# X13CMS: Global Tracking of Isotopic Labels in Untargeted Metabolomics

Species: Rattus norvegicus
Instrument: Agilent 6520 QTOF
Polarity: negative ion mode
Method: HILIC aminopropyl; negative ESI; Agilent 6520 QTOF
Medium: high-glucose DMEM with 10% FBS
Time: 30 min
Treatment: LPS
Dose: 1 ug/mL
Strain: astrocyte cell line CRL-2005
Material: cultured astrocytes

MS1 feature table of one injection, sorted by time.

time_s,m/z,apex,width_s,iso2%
883,136.890,2.7e3,90,-
884,325.018,2.6e3,31,-
885,475.181,9.4e3,18,-
885,176.041,6.5e3,51,-
885,279.079,5.3e3,42,-
885,131.063,3.8e3,5,-
885,732.475,2.8e3,15,-
886,208.933,4.5e3,69,-
886,447.187,2.6e3,20,-
886,189.033,3.7e3,25,-
886,262.057,3.5e3,73,-
887,263.059,9.3e3,7,-
887,274.052,3.4e3,82,-
888,154.020,4.3e3,45,-
889,388.123,4.0e3,76,-
889,228.042,3.8e3,66,-
889,253.060,2.7e3,35,-
890,131.067,3.0e3,8,-
891,73.030,1.3e4,22,-
892,250.032,4.6e3,6,-
895,312.093,3.1e3,23,-
896,527.090,3.8e3,16,-
896,372.141,3.5e3,31,-
897,241.061,5.5e3,25,-
897,505.103,5.3e3,19,-
897,117.059,2.9e3,37,-
897,131.061,2.7e3,18,-
897,157.003,2.7e3,19,-
898,368.967,2.7e3,16,-
899,630.123,3.8e3,16,-
900,513.071,2.5e3,11,-
902,74.025,8.8e3,48,-
902,385.083,4.4e3,20,-
902,304.063,5.0e3,50,-
902,652.100,2.9e3,18,-
903,263.070,9.2e3,8,-
903,310.092,4.7e3,23,-
903,225.065,3.4e3,17,-
904,336.078,4.1e3,22,-
905,478.159,1.3e4,20,-
